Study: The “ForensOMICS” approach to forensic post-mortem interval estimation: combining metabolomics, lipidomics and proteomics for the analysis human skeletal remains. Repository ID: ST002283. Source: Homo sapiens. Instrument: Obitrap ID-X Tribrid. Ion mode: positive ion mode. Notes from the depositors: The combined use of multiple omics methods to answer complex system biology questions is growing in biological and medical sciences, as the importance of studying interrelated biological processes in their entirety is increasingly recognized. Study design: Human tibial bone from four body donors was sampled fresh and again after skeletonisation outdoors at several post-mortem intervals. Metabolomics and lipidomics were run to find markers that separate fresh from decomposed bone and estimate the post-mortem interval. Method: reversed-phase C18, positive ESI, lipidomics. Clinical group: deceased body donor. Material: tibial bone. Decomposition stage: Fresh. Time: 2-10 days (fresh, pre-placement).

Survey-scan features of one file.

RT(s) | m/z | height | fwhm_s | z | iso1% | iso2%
538 | 785.630 | 8.3e5 | 12 | - | - | -
538 | 835.668 | 4.1e6 | 6 | 1 | 46 | -
538 | 817.676 | 1.5e6 | 6 | - | - | -
538 | 884.756 | 9.7e5 | 16 | - | - | -
538 | 799.606 | 8.0e5 | 5 | - | - | -
539 | 758.223 | 4.1e6 | 4 | - | - | -
539 | 759.224 | 3.4e6 | 5 | - | - | -
539 | 760.222 | 2.8e6 | 4 | 1 | 45 | -
539 | 558.417 | 1.2e6 | 10 | - | - | -
539 | 568.401 | 1.2e6 | 11 | - | - | -
539 | 563.739 | 1.0e6 | 25 | - | - | -
539 | 735.024 | 9.0e5 | 4 | - | - | -
539 | 745.639 | 7.7e5 | 6 | - | - | -
539 | 853.653 | 9.7e5 | 15 | - | - | -
540 | 810.651 | 1.7e6 | 3 | 1 | 53 | -
541 | 744.636 | 1.1e6 | 5 | - | - | -
541 | 593.089 | 8.9e5 | 22 | - | - | -
541 | 553.726 | 8.5e5 | 21 | - | - | -
542 | 855.744 | 3.8e6 | 7 | - | - | -
542 | 910.772 | 2.6e6 | 12 | 1 | 71 | -
542 | 728.641 | 2.2e6 | 5 | 1 | 44 | -
542 | 710.594 | 2.0e6 | 9 | 1 | 56 | -
542 | 852.692 | 2.0e6 | 6 | - | - | -
542 | 986.765 | 2.0e6 | 45 | - | - | -
542 | 762.626 | 2.0e6 | 11 | 1 | 56 | -
542 | 828.674 | 1.1e6 | 6 | - | - | -
542 | 1058.277 | 1.1e6 | 8 | 1 | 63 | -
542 | 1056.278 | 1.1e6 | 7 | - | - | -
542 | 1126.832 | 1.0e6 | 29 | - | - | -
542 | 937.791 | 9.4e5 | 13 | - | - | -
542 | 743.624 | 9.4e5 | 6 | - | - | -
542 | 817.644 | 9.1e5 | 11 | - | - | -
542 | 775.607 | 8.9e5 | 3 | - | - | -
542 | 984.801 | 8.7e5 | 17 | - | - | -
542 | 795.612 | 8.3e5 | 11 | - | - | -
542 | 827.680 | 7.9e5 | 7 | - | - | -
542 | 761.591 | 1.1e6 | 5 | - | - | -
542 | 745.593 | 6.9e5 | 10 | - | - | -
542 | 363.312 | 6.5e5 | 3 | - | - | -
543 | 736.610 | 2.0e6 | 11 | - | - | -
543 | 509.700 | 7.2e5 | 3 | - | - | -
543 | 554.060 | 7.0e5 | 12 | - | - | -
543 | 853.696 | 1.1e6 | 7 | - | - | -
543 | 636.447 | 7.2e5 | 5 | - | - | -
544 | 740.641 | 3.7e6 | 6 | 1 | 49 | -
544 | 946.655 | 7.6e5 | 5 | - | - | -
545 | 785.663 | 3.6e6 | 6 | - | - | -
545 | 988.781 | 3.4e6 | 61 | - | - | -
545 | 1008.805 | 1.4e6 | 29 | - | - | -
545 | 1057.278 | 1.1e6 | 9 | - | - | -
545 | 452.396 | 8.5e5 | 21 | - | - | -
545 | 1018.827 | 7.1e5 | 12 | - | - | -
546 | 799.606 | 1.2e6 | 5 | 1 | 70 | -
546 | 737.614 | 1.1e6 | 10 | - | - | -
546 | 867.711 | 1.9e6 | 10 | - | - | -
546 | 597.752 | 9.9e5 | 5 | - | - | -
546 | 865.733 | 8.3e5 | 5 | - | - | -
547 | 982.791 | 2.7e6 | 22 | 1 | 69 | -
547 | 843.584 | 1.9e6 | 9 | - | - | -
547 | 923.639 | 1.8e6 | 8 | 1 | 49 | -
547 | 662.573 | 1.5e6 | 4 | - | - | -
547 | 744.636 | 1.1e6 | 3 | - | - | -
547 | 815.632 | 1.1e6 | 5 | - | - | -
547 | 815.079 | 1.1e6 | 10 | - | - | -
547 | 513.420 | 1.0e6 | 24 | - | - | -
547 | 779.050 | 7.4e5 | 6 | - | - | -
547 | 628.500 | 7.3e5 | 17 | - | - | -
547 | 888.614 | 6.7e5 | 6 | - | - | -
547 | 1015.798 | 6.5e5 | 2 | - | - | -
547 | 712.609 | 6.5e5 | 6 | - | - | -
547 | 577.520 | 4.0e6 | 6 | 1 | 41 | -
547 | 816.674 | 3.1e6 | 9 | - | - | -
547 | 914.762 | 2.3e6 | 22 | 1 | 66 | -
547 | 885.718 | 2.0e6 | 15 | - | - | -
547 | 936.788 | 1.3e6 | 13 | - | - | -
547 | 785.627 | 1.2e6 | 10 | 1 | 63 | -
547 | 621.394 | 1.2e6 | 10 | - | - | -
547 | 863.538 | 8.8e5 | 6 | - | - | -
547 | 751.629 | 8.7e5 | 3 | - | - | -
547 | 833.639 | 8.5e5 | 5 | - | - | -
548 | 1030.792 | 7.0e5 | 10 | - | - | -
548 | 957.778 | 1.7e6 | 22 | 1 | 42 | -
548 | 548.504 | 1.4e6 | 5 | - | - | -
548 | 954.822 | 1.1e6 | 6 | - | - | -
548 | 977.743 | 6.5e5 | 10 | - | - | -
549 | 617.513 | 2.3e6 | 5 | 1 | 49 | -
549 | 728.641 | 2.1e6 | 5 | 1 | 50 | -
550 | 798.679 | 3.3e6 | 17 | - | - | -
550 | 902.128 | 2.8e6 | 9 | - | - | -
550 | 876.662 | 1.5e6 | 22 | - | - | -
550 | 659.515 | 1.0e6 | 15 | - | - | -
550 | 761.590 | 9.1e5 | 4 | - | - | -
550 | 859.105 | 8.1e5 | 8 | - | - | -
550 | 989.679 | 7.4e5 | 3 | 2 | 144 | -
550 | 866.601 | 6.9e5 | 11 | - | - | -
550 | 946.656 | 6.9e5 | 3 | - | - | -
550 | 842.027 | 6.8e5 | 4 | - | - | -
550 | 820.014 | 1.0e6 | 7 | - | - | -
550 | 557.445 | 6.6e5 | 10 | - | - | -
551 | 789.613 | 1.5e6 | 13 | - | - | -
